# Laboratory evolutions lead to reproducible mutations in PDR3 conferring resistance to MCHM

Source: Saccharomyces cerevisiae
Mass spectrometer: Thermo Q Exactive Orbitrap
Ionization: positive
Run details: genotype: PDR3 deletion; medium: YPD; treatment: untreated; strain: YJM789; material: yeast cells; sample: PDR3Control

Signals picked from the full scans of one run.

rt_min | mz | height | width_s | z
0.81 | 118.066 | 8.6e5 | 4 | -
0.81 | 163.123 | 6.9e5 | 4 | -
0.81 | 129.103 | 6.9e5 | 5 | -
0.81 | 173.202 | 6.6e5 | 6 | -
0.81 | 128.107 | 4.2e5 | 6 | -
0.81 | 123.094 | 2.9e5 | 4 | -
0.81 | 103.055 | 2.9e5 | 5 | -
0.81 | 440.374 | 2.6e5 | 5 | -
0.81 | 149.056 | 2.6e5 | 4 | -
0.81 | 221.060 | 2.3e5 | 6 | -
0.81 | 77.039 | 2.1e5 | 3 | -
0.81 | 83.058 | 1.9e5 | 6 | -
0.81 | 57.071 | 1.6e5 | 4 | -
0.81 | 205.097 | 1.4e5 | 4 | -
0.81 | 164.038 | 1.4e5 | 5 | -
0.81 | 295.152 | 1.2e5 | 39 | -
0.81 | 176.129 | 1.2e5 | 9 | -
0.81 | 556.442 | 8.5e4 | 38 | -
0.81 | 289.126 | 8.2e4 | 13 | -
0.83 | 72.082 | 1.1e6 | 6 | -
0.83 | 181.145 | 9.1e5 | 4 | -
0.83 | 221.129 | 4.4e5 | 5 | -
0.83 | 331.209 | 3.9e5 | 53 | -
0.83 | 536.302 | 2.4e5 | 3 | -
0.83 | 355.246 | 2.2e5 | 41 | -
0.83 | 274.171 | 1.1e5 | 9 | -
0.83 | 370.301 | 1.1e5 | 30 | -
0.83 | 174.149 | 1.1e5 | 4 | -
0.83 | 198.186 | 9.8e4 | 20 | -
0.83 | 218.108 | 9.5e4 | 36 | -
0.83 | 326.378 | 9.2e4 | 38 | -
0.83 | 75.094 | 9.1e4 | 19 | -
0.83 | 501.376 | 8.5e4 | 20 | -
0.83 | 334.338 | 7.1e4 | 6 | -
0.84 | 341.267 | 1.2e6 | 54 | 1
0.84 | 124.076 | 1.1e6 | 5 | -
0.84 | 181.097 | 2.8e5 | 6 | -
0.84 | 87.045 | 2.5e5 | 4 | -
0.84 | 249.108 | 1.9e5 | 5 | -
0.84 | 329.157 | 1.5e5 | 17 | -
0.84 | 523.325 | 1.1e5 | 11 | -
0.84 | 405.174 | 1.0e5 | 10 | -
0.84 | 236.128 | 9.8e4 | 6 | -
0.84 | 311.147 | 9.0e4 | 7 | -
0.84 | 74.072 | 8.9e4 | 25 | -
0.84 | 355.282 | 8.3e4 | 14 | -
0.84 | 119.126 | 7.8e4 | 6 | -
0.85 | 102.103 | 5.5e5 | 4 | -
0.85 | 141.102 | 4.9e5 | 7 | -
0.85 | 107.967 | 4.0e5 | 10 | -
0.85 | 192.160 | 3.9e5 | 5 | -
0.85 | 109.077 | 3.3e5 | 5 | -
0.85 | 148.994 | 3.2e5 | 10 | -
0.85 | 147.115 | 3.0e5 | 5 | -
0.85 | 168.099 | 2.6e5 | 3 | -
0.85 | 155.129 | 2.4e5 | 6 | -
0.85 | 195.161 | 1.8e5 | 6 | -
0.85 | 383.193 | 1.4e5 | 6 | -
0.85 | 101.116 | 1.2e5 | 6 | -
0.85 | 245.100 | 7.3e4 | 8 | -
0.87 | 166.087 | 1.6e6 | 6 | 1
0.87 | 217.105 | 9.9e5 | 55 | -
0.87 | 124.087 | 9.1e5 | 6 | -
0.87 | 207.113 | 3.2e5 | 6 | -
0.87 | 202.144 | 3.2e5 | 7 | -
0.87 | 265.097 | 3.1e5 | 3 | -
0.87 | 215.126 | 2.6e5 | 51 | -
0.87 | 208.155 | 1.5e5 | 4 | -
0.87 | 383.277 | 1.1e5 | 30 | -
0.87 | 207.160 | 1.0e5 | 5 | -
0.87 | 448.291 | 8.0e4 | 13 | -
0.88 | 133.076 | 1.1e6 | 4 | -
0.88 | 241.155 | 5.4e5 | 10 | -
0.88 | 114.103 | 1.7e5 | 5 | -
0.88 | 437.194 | 1.5e5 | 13 | -
0.88 | 215.139 | 1.2e5 | 7 | -
0.88 | 711.393 | 1.1e5 | 13 | -
0.88 | 102.125 | 1.1e5 | 10 | -
0.88 | 329.230 | 8.6e4 | 6 | -
0.88 | 155.107 | 8.5e4 | 14 | -
0.88 | 352.233 | 7.2e4 | 6 | -
0.88 | 97.065 | 6.9e4 | 6 | -
0.89 | 106.069 | 8.2e5 | 4 | -
0.89 | 357.177 | 4.6e5 | 7 | -
0.89 | 379.159 | 2.4e5 | 6 | -
0.89 | 173.079 | 2.2e5 | 51 | -
0.89 | 223.144 | 1.7e5 | 7 | -
0.89 | 121.975 | 1.6e5 | 19 | -
0.89 | 708.511 | 1.1e5 | 13 | -
0.89 | 364.233 | 1.1e5 | 10 | -
0.89 | 468.420 | 1.0e5 | 10 | -
0.89 | 289.154 | 9.4e4 | 5 | -
0.89 | 369.189 | 9.1e4 | 10 | -
0.89 | 88.088 | 8.8e4 | 8 | -
0.89 | 244.191 | 7.9e4 | 12 | -
0.89 | 376.233 | 7.8e4 | 14 | -
0.89 | 320.288 | 7.2e4 | 11 | -
0.89 | 287.147 | 6.9e4 | 6 | -
0.89 | 385.183 | 5.9e4 | 7 | -
0.91 | 161.108 | 5.9e5 | 4 | -
0.91 | 160.108 | 3.1e5 | 3 | -
0.91 | 164.093 | 2.7e5 | 4 | -
0.91 | 89.043 | 1.9e5 | 3 | -
0.91 | 213.103 | 1.5e5 | 3 | -
0.91 | 228.098 | 1.5e5 | 4 | -
0.91 | 191.082 | 1.3e5 | 6 | -
0.91 | 141.091 | 9.1e4 | 10 | -
0.91 | 399.308 | 8.4e4 | 28 | -
0.92 | 177.051 | 9.6e5 | 5 | -
0.92 | 144.081 | 7.6e5 | 4 | -
0.92 | 85.077 | 6.3e5 | 9 | -
0.92 | 134.045 | 5.8e5 | 6 | -
0.92 | 100.087 | 3.6e5 | 7 | -
0.92 | 221.015 | 3.4e5 | 6 | -
0.92 | 137.071 | 2.4e5 | 4 | -
0.92 | 258.109 | 1.8e5 | 10 | -
0.92 | 346.223 | 1.8e5 | 8 | -
0.92 | 231.113 | 1.6e5 | 4 | -
0.92 | 156.113 | 1.6e5 | 5 | -
0.92 | 82.946 | 1.3e5 | 26 | -
0.92 | 284.124 | 1.2e5 | 6 | -
0.92 | 197.005 | 1.1e5 | 3 | -
0.92 | 231.084 | 8.4e4 | 8 | -
0.92 | 318.191 | 7.0e4 | 7 | -
0.92 | 137.096 | 6.6e4 | 9 | -
0.92 | 96.064 | 6.3e4 | 8 | -
0.93 | 172.072 | 1.5e6 | 4 | -
0.93 | 194.068 | 8.1e5 | 5 | -
0.93 | 191.049 | 7.6e5 | 4 | -
0.93 | 174.124 | 4.3e5 | 5 | -
0.93 | 252.012 | 2.5e5 | 4 | -
0.93 | 110.522 | 2.1e5 | 8 | -
0.93 | 154.038 | 1.5e5 | 4 | -
0.93 | 126.103 | 9.2e4 | 8 | -
0.93 | 418.146 | 8.9e4 | 3 | -
0.93 | 408.259 | 6.3e4 | 8 | -
0.95 | 184.097 | 1.0e6 | 4 | -
0.95 | 158.154 | 4.7e5 | 8 | -
0.95 | 141.999 | 3.1e5 | 4 | -
0.95 | 186.039 | 2.4e5 | 4 | -
0.95 | 158.118 | 1.1e5 | 18 | -
0.95 | 161.071 | 1.1e5 | 8 | -
0.95 | 167.082 | 1.1e5 | 6 | -
0.95 | 119.061 | 9.2e4 | 7 | -
0.95 | 425.367 | 8.6e4 | 12 | -
0.95 | 302.306 | 8.3e4 | 10 | -
0.95 | 548.379 | 8.3e4 | 10 | -
0.95 | 397.220 | 7.6e4 | 5 | -
0.96 | 164.057 | 1.3e6 | 5 | -
0.96 | 81.034 | 8.2e5 | 4 | -
0.96 | 98.061 | 2.6e5 | 4 | -
0.96 | 152.071 | 2.0e5 | 6 | -
0.96 | 303.057 | 1.6e5 | 6 | -
0.96 | 201.233 | 1.6e5 | 25 | -
0.96 | 146.093 | 1.5e5 | 10 | -
0.96 | 247.093 | 1.3e5 | 6 | -
0.96 | 336.202 | 7.8e4 | 10 | -
0.97 | 259.093 | 1.3e6 | 6 | 1
0.97 | 90.092 | 4.1e5 | 25 | -
0.97 | 205.064 | 2.9e5 | 5 | -
0.97 | 205.097 | 2.2e5 | 6 | -
0.97 | 404.264 | 9.5e4 | 14 | -
0.99 | 217.082 | 7.9e5 | 6 | -
0.99 | 282.120 | 5.1e5 | 6 | -
0.99 | 460.270 | 4.8e5 | 12 | 1
0.99 | 186.088 | 4.6e5 | 4 | -
0.99 | 71.061 | 4.2e5 | 9 | -
0.99 | 210.113 | 3.5e5 | 5 | -
0.99 | 277.103 | 3.4e5 | 6 | -
0.99 | 169.061 | 3.0e5 | 4 | -
0.99 | 261.046 | 1.3e5 | 4 | -
0.99 | 235.093 | 1.3e5 | 5 | -
0.99 | 272.161 | 1.2e5 | 3 | -
0.99 | 299.085 | 1.0e5 | 3 | -
0.99 | 151.087 | 9.6e4 | 9 | -
0.99 | 149.071 | 7.3e4 | 4 | -
1.00 | 96.045 | 5.8e5 | 4 | -
1.00 | 188.128 | 5.0e5 | 6 | -
1.00 | 216.098 | 4.6e5 | 5 | -
1.00 | 169.097 | 4.1e5 | 6 | -
1.00 | 440.214 | 3.4e5 | 6 | -
1.00 | 110.522 | 3.2e5 | 4 | -
1.00 | 134.118 | 2.7e5 | 16 | -
1.00 | 493.229 | 1.8e5 | 7 | -
1.00 | 462.196 | 1.8e5 | 6 | -
1.00 | 74.099 | 1.6e5 | 11 | -
1.00 | 199.072 | 1.2e5 | 4 | -
1.00 | 289.041 | 9.7e4 | 4 | -
1.00 | 602.463 | 9.3e4 | 14 | -
1.00 | 352.233 | 8.0e4 | 4 | -
1.00 | 115.095 | 7.4e4 | 7 | -
1.01 | 80.949 | 3.6e5 | 18 | -
1.01 | 284.080 | 2.6e5 | 10 | -
1.01 | 127.087 | 1.1e5 | 15 | -
1.01 | 215.103 | 9.7e4 | 5 | -
1.01 | 343.162 | 9.2e4 | 8 | -
1.01 | 222.113 | 8.9e4 | 5 | -
1.01 | 100.076 | 6.8e4 | 6 | -
1.03 | 58.066 | 1.8e6 | 2 | 1
1.03 | 88.076 | 1.2e6 | 34 | -
1.03 | 196.097 | 1.1e6 | 5 | -
1.03 | 154.086 | 3.9e5 | 8 | -
1.03 | 313.052 | 1.3e5 | 3 | -
1.03 | 168.102 | 1.3e5 | 10 | -
1.04 | 186.981 | 6.6e5 | 23 | -
1.04 | 89.507 | 6.2e5 | 6 | -
1.04 | 537.169 | 5.6e5 | 3 | -
1.04 | 110.522 | 5.1e5 | 5 | -
1.04 | 245.161 | 5.0e5 | 6 | -
1.04 | 307.044 | 4.6e5 | 4 | -
1.04 | 138.043 | 4.4e5 | 4 | -
1.04 | 216.981 | 3.1e5 | 21 | -
1.04 | 61.049 | 2.2e5 | 10 | -
1.04 | 199.087 | 2.0e5 | 6 | -
1.04 | 172.957 | 1.9e5 | 18 | -
1.04 | 184.108 | 1.7e5 | 4 | -
1.04 | 270.085 | 1.7e5 | 4 | -
1.04 | 114.017 | 1.7e5 | 15 | -
1.04 | 198.027 | 1.5e5 | 3 | -
1.04 | 159.028 | 1.1e5 | 4 | -
1.04 | 284.170 | 7.5e4 | 11 | -
1.05 | 59.074 | 1.5e6 | 10 | -
1.05 | 91.006 | 8.6e5 | 6 | -
1.05 | 245.077 | 7.9e5 | 4 | -
1.05 | 54.035 | 7.4e5 | 33 | -
1.05 | 219.207 | 4.8e5 | 11 | -
1.05 | 112.520 | 2.9e5 | 6 | -
1.05 | 332.097 | 2.5e5 | 5 | -
1.05 | 80.994 | 1.8e5 | 11 | -
1.05 | 298.347 | 1.6e5 | 47 | -
1.05 | 174.113 | 1.6e5 | 14 | -
1.05 | 273.121 | 1.5e5 | 10 | -
1.05 | 178.073 | 1.4e5 | 6 | -
1.05 | 315.178 | 1.3e5 | 45 | -
1.05 | 104.071 | 1.1e5 | 7 | -
1.05 | 245.136 | 1.0e5 | 14 | -
1.05 | 171.113 | 9.9e4 | 18 | -
1.05 | 135.092 | 8.8e4 | 18 | -
1.07 | 455.214 | 4.6e5 | 6 | -
1.07 | 321.202 | 1.9e5 | 10 | -
1.07 | 212.149 | 1.5e5 | 25 | -
1.07 | 175.955 | 1.3e5 | 34 | -
1.07 | 432.280 | 1.2e5 | 17 | -
1.07 | 477.196 | 9.9e4 | 5 | -
1.07 | 217.980 | 7.5e4 | 9 | -
1.07 | 183.102 | 7.4e4 | 13 | -
1.08 | 355.161 | 6.9e5 | 5 | -
1.08 | 263.088 | 3.1e5 | 3 | -
1.08 | 228.008 | 3.1e5 | 18 | -
1.08 | 209.059 | 2.4e5 | 3 | -
1.08 | 328.150 | 1.9e5 | 4 | -
1.08 | 133.061 | 1.7e5 | 10 | -
1.08 | 314.092 | 1.7e5 | 3 | -
1.08 | 192.033 | 1.3e5 | 4 | -
1.08 | 468.420 | 9.2e4 | 6 | -
1.09 | 118.090 | 1.5e6 | 10 | -
1.09 | 176.067 | 3.7e5 | 4 | -
1.09 | 550.251 | 2.2e5 | 3 | -
1.09 | 236.998 | 1.8e5 | 10 | -
1.09 | 425.215 | 1.4e5 | 34 | -
1.09 | 454.229 | 1.3e5 | 9 | -
1.09 | 89.071 | 1.2e5 | 7 | -
1.09 | 182.022 | 9.2e4 | 14 | -
1.09 | 532.291 | 8.5e4 | 7 | -
1.11 | 184.986 | 1.6e6 | 22 | -
1.11 | 377.145 | 1.3e6 | 4 | -
1.11 | 254.077 | 1.0e6 | 4 | -
1.11 | 138.085 | 3.5e5 | 4 | -
1.11 | 237.087 | 3.1e5 | 6 | -
1.11 | 118.068 | 3.0e5 | 9 | -
1.11 | 399.127 | 2.0e5 | 3 | -
1.11 | 406.172 | 1.8e5 | 6 | -
1.11 | 112.519 | 1.8e5 | 18 | -
1.11 | 184.083 | 1.7e5 | 3 | -
1.11 | 65.014 | 1.5e5 | 43 | -
1.11 | 119.523 | 1.3e5 | 14 | -
1.11 | 116.082 | 1.2e5 | 21 | -
1.11 | 103.064 | 1.0e5 | 11 | -
1.11 | 190.958 | 9.5e4 | 9 | -
1.12 | 130.534 | 8.9e5 | 16 | -
1.12 | 90.507 | 8.7e5 | 10 | -
1.12 | 226.012 | 7.1e5 | 20 | -
1.12 | 133.530 | 4.2e5 | 15 | -
1.12 | 230.114 | 2.8e5 | 3 | -
1.12 | 183.092 | 2.6e5 | 7 | -
1.12 | 525.304 | 1.6e5 | 31 | -
1.12 | 150.128 | 1.5e5 | 21 | -
1.12 | 134.081 | 1.4e5 | 29 | -
1.12 | 188.958 | 1.4e5 | 8 | -
1.12 | 453.167 | 1.4e5 | 6 | -
1.12 | 261.090 | 1.2e5 | 3 | -
1.12 | 193.170 | 9.3e4 | 11 | -
1.12 | 140.996 | 8.5e4 | 8 | -
1.13 | 298.115 | 1.1e6 | 3 | -
1.13 | 138.086 | 6.7e5 | 5 | -
1.13 | 139.988 | 6.5e5 | 16 | -
1.13 | 152.057 | 6.1e5 | 6 | -
1.13 | 57.046 | 5.2e5 | 15 | -
1.13 | 121.061 | 5.0e5 | 4 | -
1.13 | 230.077 | 4.3e5 | 4 | -
1.13 | 223.989 | 3.6e5 | 22 | -
1.13 | 106.040 | 1.7e5 | 34 | -
1.13 | 119.069 | 1.7e5 | 13 | -
1.13 | 302.306 | 1.4e5 | 16 | -
1.13 | 207.018 | 1.3e5 | 15 | -
1.13 | 188.979 | 1.2e5 | 6 | -
1.13 | 125.108 | 1.2e5 | 9 | -
1.13 | 218.979 | 1.2e5 | 15 | -
1.13 | 388.394 | 1.0e5 | 14 | -
1.13 | 350.326 | 8.8e4 | 5 | -
1.13 | 332.194 | 7.5e4 | 8 | -
1.15 | 118.083 | 1.7e6 | 4 | -
1.15 | 121.060 | 4.2e5 | 10 | -
1.15 | 141.984 | 2.7e5 | 15 | -
1.15 | 393.223 | 2.6e5 | 5 | -
1.15 | 70.493 | 1.3e5 | 11 | -
1.15 | 393.210 | 1.1e5 | 8 | -
1.16 | 58.066 | 1.9e6 | 6 | -
1.16 | 185.984 | 1.6e6 | 21 | 1
1.16 | 91.006 | 1.1e6 | 10 | -
1.16 | 132.035 | 1.1e6 | 14 | -
1.16 | 89.507 | 7.6e5 | 13 | -
1.16 | 132.033 | 5.9e5 | 14 | -
1.16 | 98.513 | 4.5e5 | 12 | -
1.16 | 202.083 | 2.9e5 | 5 | -
1.16 | 120.026 | 2.5e5 | 6 | -
1.16 | 743.228 | 2.0e5 | 5 | -
1.16 | 156.991 | 1.8e5 | 14 | -
1.16 | 469.204 | 1.8e5 | 9 | -
1.16 | 248.088 | 1.6e5 | 4 | -
1.16 | 183.010 | 1.6e5 | 18 | -
1.16 | 152.047 | 1.5e5 | 13 | -
1.16 | 89.072 | 1.4e5 | 15 | -
1.16 | 208.016 | 1.4e5 | 14 | -
1.16 | 182.191 | 1.3e5 | 14 | -
1.16 | 313.176 | 1.3e5 | 4 | -
1.16 | 200.238 | 1.1e5 | 10 | -
1.16 | 199.015 | 1.1e5 | 14 | -
1.16 | 262.187 | 9.9e4 | 8 | -
1.16 | 487.360 | 9.5e4 | 23 | -
1.17 | 258.109 | 1.6e6 | 4 | -
1.17 | 90.508 | 1.0e6 | 6 | -
1.17 | 100.012 | 9.1e5 | 14 | -
1.17 | 264.108 | 7.8e5 | 4 | -
1.17 | 148.061 | 5.7e5 | 29 | -
1.17 | 285.083 | 5.5e5 | 3 | -
1.17 | 91.505 | 4.1e5 | 15 | -
1.17 | 277.085 | 3.3e5 | 3 | -
1.17 | 133.033 | 2.9e5 | 16 | -
1.17 | 172.976 | 2.2e5 | 10 | -
1.17 | 140.986 | 1.7e5 | 17 | -
1.17 | 149.046 | 1.7e5 | 14 | -
1.17 | 157.989 | 1.6e5 | 16 | -
1.17 | 527.246 | 1.5e5 | 5 | -
1.17 | 106.050 | 1.0e5 | 7 | -
1.19 | 245.077 | 1.1e6 | 4 | -
1.19 | 110.522 | 6.6e5 | 8 | -
1.19 | 244.093 | 6.4e5 | 8 | -
1.19 | 109.023 | 5.1e5 | 16 | -
1.19 | 314.085 | 3.9e5 | 4 | -
1.19 | 181.015 | 3.7e5 | 17 | -
1.19 | 154.990 | 3.0e5 | 24 | -
1.19 | 90.056 | 2.9e5 | 30 | -
1.19 | 256.082 | 2.9e5 | 4 | -
1.19 | 336.067 | 2.9e5 | 6 | -
1.19 | 289.162 | 2.6e5 | 20 | -
1.19 | 224.012 | 2.4e5 | 18 | -
1.19 | 238.071 | 2.3e5 | 5 | -
1.19 | 359.156 | 2.1e5 | 4 | -
1.19 | 244.177 | 1.2e5 | 10 | -
1.19 | 158.118 | 1.2e5 | 11 | -
1.19 | 158.097 | 1.1e5 | 3 | -
1.19 | 445.293 | 8.2e4 | 10 | -
1.20 | 83.058 | 1.2e6 | 4 | -
1.20 | 175.087 | 1.2e6 | 9 | 1
1.20 | 227.010 | 3.7e5 | 19 | -
1.20 | 138.078 | 2.9e5 | 18 | -
1.20 | 176.128 | 2.7e5 | 6 | -
1.20 | 211.144 | 2.5e5 | 17 | -
1.20 | 145.108 | 2.5e5 | 3 | -
1.20 | 215.984 | 1.8e5 | 26 | -
1.20 | 300.290 | 1.4e5 | 18 | -
1.20 | 346.234 | 1.1e5 | 3 | -
1.20 | 146.081 | 1.0e5 | 22 | -
1.20 | 153.103 | 1.0e5 | 4 | -
1.20 | 262.180 | 9.6e4 | 6 | -
1.20 | 141.959 | 8.1e4 | 3 | -
1.20 | 100.076 | 7.4e4 | 11 | -
1.21 | 263.139 | 1.3e6 | 10 | -
1.21 | 138.086 | 5.8e5 | 9 | -
1.21 | 156.113 | 2.6e5 | 7 | -
1.21 | 132.066 | 2.5e5 | 38 | -
1.21 | 222.097 | 1.7e5 | 4 | -
1.21 | 201.984 | 1.4e5 | 5 | -
1.21 | 144.957 | 1.2e5 | 14 | -
1.21 | 330.337 | 1.1e5 | 16 | -
1.21 | 131.163 | 1.0e5 | 11 | -
1.23 | 384.115 | 1.3e6 | 3 | -
1.23 | 138.055 | 6.7e5 | 6 | -
1.23 | 552.297 | 3.3e5 | 6 | 1
